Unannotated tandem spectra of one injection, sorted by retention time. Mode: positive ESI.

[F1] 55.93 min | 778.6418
[
390.223: 100
593.699: 89
391.278: 71
184.098: 58
637.664: 55
392.173: 46
393.189: 39
749.832: 33
742.817: 29
520.042: 28
186.985: 28
185.129: 28
463.526: 25
644.537: 22
389.202: 21
185.985: 20
721.919: 20
623.487: 18
327.374: 16
410.404: 16
468.246: 16
516.855: 15
]

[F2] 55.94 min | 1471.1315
[
1112.980: 100
751.027: 39
722.737: 33
739.764: 22
754.676: 20
748.481: 17
953.721: 16
833.038: 12
935.710: 12
1297.253: 9
435.373: 8
1349.528: 8
1060.768: 7
1205.166: 7
1087.277: 6
735.539: 6
1276.713: 4
926.734: 4
]

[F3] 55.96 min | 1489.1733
[
744.629: 100
745.653: 81
746.630: 68
720.647: 31
770.650: 25
758.641: 16
760.715: 10
759.626: 10
927.692: 10
928.732: 6
1431.157: 6
929.715: 5
784.631: 4
734.706: 3
1430.149: 3
953.618: 2
719.799: 2
771.735: 2
747.784: 1
718.609: 1
504.404: 1
831.799: 1
]

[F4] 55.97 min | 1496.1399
[
184.073: 100
185.077: 15
198.089: 12
186.077: 10
464.351: 7
1297.678: 6
104.107: 5
1298.533: 4
1009.904: 3
1245.970: 3
124.999: 2
561.540: 2
761.626: 2
222.088: 2
1181.466: 2
357.142: 2
634.450: 2
135.954: 2
628.367: 2
348.196: 2
736.539: 2
1238.015: 2
]

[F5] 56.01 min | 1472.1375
[
1111.761: 100
722.657: 98
724.725: 70
750.839: 63
748.682: 63
721.699: 54
723.691: 53
749.698: 51
747.757: 46
1112.532: 40
735.625: 22
1202.987: 21
763.681: 21
734.789: 18
762.720: 17
720.612: 16
737.842: 16
745.555: 12
760.644: 11
1412.053: 10
725.907: 10
751.809: 10
]

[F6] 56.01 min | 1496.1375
[
721.651: 100
775.633: 82
748.663: 65
749.632: 58
722.660: 57
720.691: 56
1136.596: 46
747.753: 44
776.608: 35
1137.525: 27
774.690: 27
1124.647: 21
1123.686: 19
1437.185: 16
750.710: 15
746.674: 15
789.790: 13
763.757: 12
1125.390: 12
735.610: 12
790.799: 11
788.826: 11
]

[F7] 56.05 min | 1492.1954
[
746.677: 100
747.661: 34
745.669: 23
744.673: 16
760.637: 15
720.598: 11
721.627: 11
771.729: 9
929.729: 7
770.686: 7
748.654: 6
759.693: 4
758.615: 4
761.623: 4
1433.229: 3
928.818: 3
1432.315: 3
772.661: 2
785.706: 2
927.766: 2
930.752: 2
784.751: 2
]

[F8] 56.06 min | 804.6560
[
184.073: 100
185.076: 19
186.077: 13
226.228: 3
499.313: 3
127.041: 3
213.894: 3
244.152: 3
657.028: 3
607.549: 3
336.079: 2
226.865: 2
]

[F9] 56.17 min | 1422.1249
[
1329.337: 100
884.554: 54
1176.392: 52
330.978: 42
1416.409: 35
1382.698: 29
631.023: 26
371.668: 24
345.126: 22
476.063: 19
1021.659: 18
543.697: 18
726.586: 17
1396.884: 16
964.989: 15
1045.967: 15
698.935: 15
507.678: 14
491.475: 14
1401.232: 12
983.160: 9
]

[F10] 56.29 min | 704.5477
[
340.293: 100
184.073: 65
341.296: 62
339.289: 52
365.265: 12
314.277: 10
364.260: 8
366.267: 7
185.076: 6
313.273: 6
315.281: 5
267.289: 4
266.284: 3
266.256: 3
265.251: 2
97.101: 2
686.531: 2
121.101: 2
135.116: 2
268.291: 2
95.086: 2
322.911: 2
]

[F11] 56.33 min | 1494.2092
[
747.644: 100
746.696: 90
748.624: 21
761.640: 16
760.658: 15
930.755: 12
929.693: 7
1434.233: 5
762.631: 3
931.686: 3
1435.248: 2
745.871: 2
832.739: 1
749.611: 1
871.589: 1
]

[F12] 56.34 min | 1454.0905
[
721.650: 100
720.668: 98
734.617: 65
746.639: 65
733.527: 59
706.618: 48
732.644: 36
748.583: 34
707.635: 31
747.705: 30
1195.003: 19
760.664: 18
761.736: 18
762.537: 17
702.694: 15
735.936: 10
1393.953: 9
891.723: 8
915.631: 8
690.337: 7
904.673: 7
917.903: 6
]

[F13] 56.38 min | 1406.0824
[
703.714: 100
702.738: 53
704.559: 39
340.181: 21
364.294: 19
563.706: 17
562.605: 14
952.827: 11
561.614: 10
339.253: 8
684.739: 8
1295.939: 5
686.405: 5
463.516: 5
462.438: 4
924.890: 3
927.689: 3
926.800: 3
925.870: 3
878.765: 2
294.871: 2
1230.505: 2
]

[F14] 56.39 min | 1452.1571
[
720.716: 100
706.722: 55
746.641: 30
930.988: 22
1393.120: 19
844.786: 17
734.705: 15
760.719: 13
732.775: 13
889.803: 10
917.809: 8
747.770: 8
707.524: 7
842.639: 7
719.772: 6
873.877: 5
1173.637: 3
922.327: 2
1260.258: 2
]

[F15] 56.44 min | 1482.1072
[
747.642: 100
746.724: 85
735.713: 59
748.635: 40
733.925: 39
720.684: 35
734.612: 29
761.600: 28
721.813: 26
760.780: 20
917.607: 20
1422.528: 18
1002.231: 17
871.892: 14
921.536: 13
732.548: 12
722.676: 11
749.917: 11
1423.436: 9
1335.743: 9
749.250: 8
483.101: 8
]

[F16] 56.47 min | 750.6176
[
184.073: 100
186.078: 50
185.077: 49
187.081: 11
125.000: 4
188.082: 2
104.107: 2
127.004: 1
]

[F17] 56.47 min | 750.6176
[
184.032: 100
184.999: 60
185.997: 50
187.027: 14
364.271: 9
707.675: 7
653.703: 4
630.574: 3
392.267: 3
359.295: 2
486.397: 2
361.279: 2
708.603: 2
458.443: 2
732.588: 2
511.494: 2
627.755: 1
587.670: 1
363.169: 1
290.123: 1
478.301: 1
740.727: 1
]

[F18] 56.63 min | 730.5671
[
340.293: 100
339.289: 62
341.296: 60
184.073: 46
391.280: 17
392.282: 10
390.276: 9
293.304: 3
292.299: 2
266.256: 2
95.086: 2
712.556: 2
265.253: 2
97.101: 2
109.101: 1
294.307: 1
121.102: 1
248.247: 1
247.241: 1
]

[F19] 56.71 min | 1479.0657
[
746.620: 100
747.597: 50
733.617: 47
732.696: 35
734.594: 33
760.737: 28
748.712: 16
720.675: 12
761.647: 9
916.706: 6
735.709: 6
1421.110: 6
721.827: 5
773.437: 5
903.701: 5
707.640: 5
1420.370: 5
759.662: 5
929.744: 4
1333.693: 4
749.705: 4
915.754: 3
]

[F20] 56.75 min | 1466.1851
[
746.620: 100
720.626: 83
760.606: 17
734.652: 15
903.575: 10
929.724: 9
747.607: 8
1407.053: 7
719.780: 5
721.571: 4
718.621: 3
748.584: 2
831.770: 2
870.613: 2
805.803: 1
]

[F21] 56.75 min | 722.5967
[
184.073: 100
185.077: 25
186.077: 10
125.000: 2
]

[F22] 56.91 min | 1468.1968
[
720.660: 100
746.631: 91
747.646: 82
721.614: 81
722.567: 25
734.773: 18
735.769: 17
1408.438: 17
761.643: 15
760.657: 14
748.723: 14
929.688: 11
930.842: 10
903.862: 10
831.784: 5
1409.245: 4
736.809: 4
718.744: 4
904.697: 4
931.636: 3
845.696: 3
723.343: 2
]

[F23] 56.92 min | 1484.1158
[
721.672: 100
720.800: 69
763.348: 65
736.684: 53
1398.584: 45
755.348: 45
752.617: 41
735.787: 40
748.688: 38
775.682: 34
749.823: 34
777.789: 33
746.593: 28
747.657: 26
904.995: 25
734.533: 20
920.779: 19
1332.170: 19
731.633: 18
702.636: 17
1368.006: 17
596.390: 17
]

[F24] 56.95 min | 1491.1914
[
746.658: 100
744.628: 65
772.699: 21
747.653: 19
720.737: 16
760.771: 13
758.716: 13
745.634: 13
718.688: 12
927.777: 9
770.622: 8
1431.223: 5
929.789: 5
773.784: 5
721.704: 3
771.764: 3
732.684: 3
759.744: 3
734.770: 3
1432.266: 2
786.757: 2
953.903: 2
]

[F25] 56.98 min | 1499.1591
[
749.683: 100
751.585: 36
909.645: 34
1336.912: 31
1335.623: 30
746.494: 24
748.601: 23
762.603: 20
737.575: 17
605.620: 17
952.148: 16
1315.148: 10
1353.092: 10
458.471: 8
1165.249: 8
372.913: 8
842.997: 6
1292.452: 6
353.218: 5
]

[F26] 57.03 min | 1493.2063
[
746.674: 100
747.645: 35
760.650: 15
772.676: 12
720.606: 10
929.701: 8
761.730: 6
773.692: 4
930.756: 3
1433.301: 3
721.736: 2
1434.302: 2
786.791: 2
734.598: 2
748.443: 1
]

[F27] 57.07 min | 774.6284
[
184.023: 100
731.539: 35
185.001: 24
186.032: 8
633.611: 6
414.443: 4
651.565: 2
463.336: 2
732.464: 1
481.270: 1
]

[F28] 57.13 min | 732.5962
[
634.593: 100
464.247: 25
635.631: 13
184.050: 7
612.661: 7
609.673: 6
463.015: 6
595.912: 4
594.889: 4
185.092: 3
203.188: 3
307.305: 3
587.573: 2
726.183: 2
482.453: 1
]

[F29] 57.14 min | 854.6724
[
795.405: 100
589.715: 39
490.549: 36
772.761: 34
464.144: 23
671.384: 21
729.404: 20
586.220: 16
615.388: 16
391.218: 15
356.326: 14
675.042: 12
682.210: 12
777.692: 11
758.219: 11
183.957: 11
563.496: 9
625.632: 7
487.471: 7
768.852: 6
]

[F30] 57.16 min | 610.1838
[
355.070: 100
285.010: 43
221.084: 36
149.045: 23
299.061: 22
281.051: 21
400.984: 16
239.095: 16
415.037: 9
418.995: 8
266.999: 7
344.977: 7
167.055: 4
225.043: 4
326.966: 2
147.066: 2
268.978: 2
359.028: 1
373.081: 1
339.039: 1
489.055: 1
341.017: 1
]

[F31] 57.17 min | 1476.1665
[
746.660: 100
758.596: 99
744.675: 61
732.694: 55
718.676: 53
773.672: 38
770.614: 38
786.839: 37
720.741: 35
772.663: 31
774.610: 25
957.194: 25
730.643: 25
889.806: 22
997.039: 20
1417.419: 20
748.748: 20
714.635: 20
1401.251: 19
364.117: 19
956.357: 18
706.810: 17
]

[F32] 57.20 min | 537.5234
[
281.182: 100
297.313: 22
155.033: 11
519.828: 10
183.132: 9
263.319: 7
224.236: 6
113.149: 5
211.139: 5
165.096: 5
179.138: 5
193.234: 2
97.108: 2
312.797: 1
]

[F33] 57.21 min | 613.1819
[
358.067: 100
357.067: 91
356.070: 82
149.044: 45
287.006: 44
286.009: 41
221.084: 41
285.009: 39
355.069: 39
222.084: 32
223.080: 25
403.982: 23
301.059: 22
299.061: 20
288.006: 20
282.051: 19
300.062: 18
283.047: 17
402.983: 17
239.094: 16
421.992: 14
281.050: 14
]

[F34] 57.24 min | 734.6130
[
184.135: 100
294.311: 22
185.059: 3
589.630: 3
555.779: 2
505.688: 2
186.095: 1
498.382: 1
]

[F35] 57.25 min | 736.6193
[
184.073: 100
185.077: 24
186.077: 11
295.318: 4
294.315: 3
146.982: 3
124.999: 2
296.322: 1
590.563: 1
]

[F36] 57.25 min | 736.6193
[
612.707: 100
590.619: 62
294.307: 49
589.737: 44
612.095: 37
184.990: 26
183.836: 22
591.667: 19
613.510: 15
521.413: 15
311.340: 10
296.302: 9
645.896: 6
309.344: 6
472.468: 5
192.787: 5
638.388: 3
]

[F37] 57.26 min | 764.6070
[
584.729: 100
264.293: 45
183.974: 25
602.626: 22
586.627: 14
186.198: 6
539.606: 3
666.701: 3
572.775: 2
185.127: 2
631.851: 2
246.011: 1
372.447: 1
650.585: 1
747.693: 1
667.845: 1
361.346: 1
472.537: 1
601.599: 1
444.169: 1
579.768: 1
]

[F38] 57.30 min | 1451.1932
[
746.738: 100
720.818: 85
733.662: 82
930.784: 74
718.644: 64
705.815: 60
929.901: 58
761.811: 48
732.613: 45
704.455: 36
678.726: 34
903.627: 31
605.509: 30
750.448: 28
1412.348: 28
849.542: 28
817.610: 26
730.667: 26
830.709: 24
747.673: 24
719.598: 23
693.872: 19
]

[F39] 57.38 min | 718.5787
[
183.994: 100
452.383: 60
377.093: 38
675.677: 22
295.155: 17
225.961: 13
554.196: 7
]

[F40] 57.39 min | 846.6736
[
787.617: 100
184.070: 50
786.688: 22
705.693: 21
564.306: 15
748.688: 14
690.543: 13
808.568: 12
562.280: 11
397.270: 11
552.561: 9
619.033: 9
834.138: 8
660.616: 8
556.684: 8
641.784: 7
828.629: 7
722.354: 6
663.548: 5
283.227: 5
478.308: 5
687.700: 5
]

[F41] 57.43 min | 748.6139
[
184.004: 100
185.004: 29
607.651: 14
186.096: 12
565.589: 1
]

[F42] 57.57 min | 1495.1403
[
747.660: 100
748.639: 77
746.623: 54
606.569: 53
607.576: 41
749.620: 27
605.611: 22
721.625: 16
761.764: 16
773.651: 13
722.735: 10
608.638: 10
774.709: 9
762.686: 8
772.717: 7
760.612: 6
788.705: 5
720.688: 5
931.764: 5
1435.123: 4
787.640: 3
1436.242: 3
]

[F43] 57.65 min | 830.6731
[
830.684: 100
489.504: 25
491.169: 14
492.358: 12
184.037: 9
490.222: 8
813.133: 6
488.328: 4
802.923: 3
668.790: 3
566.272: 3
577.541: 3
623.442: 2
177.920: 2
785.307: 1
487.211: 1
365.261: 1
572.138: 1
]

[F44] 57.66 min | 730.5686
[
184.073: 100
589.555: 38
338.277: 33
366.308: 21
337.273: 20
339.283: 20
340.292: 14
367.311: 11
341.296: 11
365.305: 6
392.291: 5
97.101: 5
394.298: 4
266.282: 4
95.086: 3
472.491: 3
653.172: 3
412.983: 3
325.783: 3
696.037: 3
243.957: 3
573.205: 3
]

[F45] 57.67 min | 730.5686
[
633.569: 100
684.641: 84
463.300: 79
184.101: 63
408.366: 60
266.274: 44
611.578: 43
730.578: 32
620.568: 23
491.547: 21
]

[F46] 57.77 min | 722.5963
[
722.602: 100
577.614: 28
599.678: 23
625.544: 13
697.692: 9
679.727: 9
403.218: 9
520.309: 8
576.636: 5
599.071: 4
376.234: 4
548.072: 3
591.256: 3
402.278: 3
575.763: 3
659.774: 3
326.310: 2
216.974: 2
]

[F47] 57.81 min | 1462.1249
[
184.073: 100
605.553: 23
339.288: 10
1297.200: 5
1188.587: 5
1229.159: 4
367.719: 4
689.599: 4
1355.788: 4
464.872: 4
387.318: 4
588.596: 4
423.241: 4
559.461: 4
885.777: 4
711.406: 4
342.014: 4
763.670: 3
475.781: 3
107.855: 3
979.420: 3
273.895: 3
]

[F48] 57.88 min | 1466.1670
[
746.630: 100
747.644: 41
903.910: 24
734.746: 24
720.677: 20
772.688: 15
630.557: 15
760.491: 14
721.788: 12
1407.261: 11
1406.442: 11
929.524: 9
732.654: 9
431.512: 9
718.717: 9
955.067: 8
748.594: 7
1395.611: 7
461.153: 6
844.649: 6
887.545: 5
527.687: 5
]

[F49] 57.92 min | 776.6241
[
184.073: 100
185.077: 28
186.077: 23
120.966: 9
125.000: 6
164.009: 5
95.086: 2
104.107: 2
187.082: 2
597.151: 2
712.358: 2
173.883: 2
765.821: 2
441.366: 2
152.851: 1
281.120: 1
171.916: 1
120.883: 1
98.858: 1
235.931: 1
610.977: 1
525.233: 1
]

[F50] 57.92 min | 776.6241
[
733.575: 100
184.078: 29
392.365: 16
591.646: 11
414.352: 11
653.744: 9
635.660: 8
758.734: 8
185.091: 7
385.402: 5
633.734: 4
186.133: 4
512.459: 4
412.410: 3
510.347: 3
613.645: 2
463.178: 2
734.687: 2
482.261: 2
294.355: 2
465.194: 2
187.003: 2
]

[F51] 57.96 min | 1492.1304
[
746.625: 100
605.579: 37
772.775: 20
720.661: 17
760.771: 12
747.522: 6
929.891: 5
734.748: 4
773.741: 3
786.840: 3
748.628: 3
955.851: 2
744.892: 2
1433.385: 2
774.691: 2
719.604: 2
758.664: 2
903.788: 2
718.653: 1
721.544: 1
788.775: 1
771.757: 1
]

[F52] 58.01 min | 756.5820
[
364.292: 100
184.073: 88
365.295: 63
363.289: 56
697.513: 42
392.324: 40
393.327: 28
391.320: 17
756.589: 16
551.540: 15
146.982: 13
615.567: 12
394.298: 12
366.309: 7
95.086: 7
109.101: 4
367.310: 4
294.316: 4
295.318: 4
107.086: 3
135.117: 3
573.533: 3
]

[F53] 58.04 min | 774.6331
[
184.025: 100
184.995: 24
633.689: 13
186.062: 13
731.617: 4
774.639: 2
632.656: 1
651.761: 1
]

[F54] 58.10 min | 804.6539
[
392.241: 100
418.300: 75
446.442: 43
413.396: 37
786.831: 28
387.323: 26
745.750: 14
518.257: 13
775.073: 7
444.446: 7
183.954: 7
508.262: 6
626.956: 4
663.719: 3
447.213: 2
761.584: 2
171.084: 2
358.116: 2
681.608: 2
594.331: 2
605.524: 2
784.381: 1
]

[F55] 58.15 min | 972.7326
[
262.253: 100
263.256: 78
184.073: 51
264.270: 40
630.611: 32
250.252: 24
251.256: 11
605.535: 10
632.630: 10
618.608: 9
120.009: 8
792.636: 7
177.944: 7
266.811: 6
247.153: 6
530.422: 6
174.834: 6
]

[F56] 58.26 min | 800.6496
[
183.998: 100
757.607: 41
659.624: 25
185.026: 16
186.070: 5
657.822: 5
658.852: 4
677.752: 4
414.401: 4
741.760: 3
504.483: 3
631.648: 2
660.309: 2
740.718: 2
782.726: 2
507.268: 2
797.268: 1
409.408: 1
645.462: 1
506.534: 1
783.997: 1
]

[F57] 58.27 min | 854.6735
[
184.122: 100
836.695: 79
671.477: 69
795.895: 67
796.708: 57
826.544: 47
832.328: 41
548.405: 41
615.719: 33
708.702: 30
818.662: 24
712.650: 21
514.506: 21
475.265: 21
465.567: 20
669.914: 15
517.882: 15
556.349: 15
731.521: 15
586.632: 14
703.748: 14
814.974: 14
]

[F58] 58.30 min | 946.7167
[
806.924: 100
928.823: 60
886.560: 59
308.159: 40
927.756: 25
658.555: 18
622.404: 17
621.740: 17
604.737: 17
654.733: 14
847.414: 14
370.160: 13
385.358: 13
538.988: 12
320.887: 12
281.825: 10
346.674: 8
904.077: 6
284.049: 6
487.735: 5
]

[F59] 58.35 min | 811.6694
[
753.557: 100
184.105: 59
648.880: 14
650.696: 13
629.637: 11
794.680: 9
184.882: 9
565.782: 8
632.768: 7
755.599: 6
606.423: 6
754.588: 6
502.565: 6
769.563: 5
497.579: 4
467.381: 4
687.919: 4
206.094: 4
770.668: 3
712.757: 3
386.184: 2
398.264: 2
]

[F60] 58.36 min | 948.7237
[
930.887: 100
904.676: 36
309.371: 33
931.732: 33
854.286: 30
889.981: 29
880.537: 27
874.919: 23
602.303: 20
605.775: 19
443.394: 16
648.073: 15
593.438: 15
519.681: 14
807.037: 13
365.067: 12
721.453: 9
634.217: 9
494.401: 8
843.783: 7
825.706: 7
848.116: 7
]

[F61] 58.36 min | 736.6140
[
184.073: 100
294.315: 25
185.077: 22
186.077: 8
266.284: 6
125.000: 5
146.982: 2
104.107: 1
]

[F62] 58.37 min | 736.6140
[
294.268: 100
612.657: 80
590.607: 38
611.588: 24
266.330: 20
184.041: 19
589.638: 7
694.627: 6
717.854: 5
693.617: 4
613.639: 4
664.281: 4
183.160: 4
591.544: 4
458.291: 3
430.320: 3
582.589: 2
296.233: 2
709.398: 2
320.358: 2
]

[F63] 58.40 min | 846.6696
[
787.578: 100
786.712: 31
184.103: 27
524.284: 27
705.616: 23
679.638: 19
465.280: 17
464.525: 17
680.563: 14
663.340: 13
641.637: 12
668.382: 11
818.819: 11
502.455: 10
723.473: 9
828.745: 8
736.343: 8
490.313: 8
832.651: 7
561.728: 5
443.524: 5
533.491: 4
]

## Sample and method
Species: Homo sapiens
MS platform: LTQ Orbitrap Velos
This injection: extract: MPLEx chloroform/methanol, organic phase (lipids); method: lipidomics LC-MS/MS, positive mode, C18 column, LTQ Orbitrap Velos; material: cultured lung cells, lipid extract; time: 12 h; strain: Calu-3; treatment: pandemic H1N1 influenza virus (Cal04)
Title: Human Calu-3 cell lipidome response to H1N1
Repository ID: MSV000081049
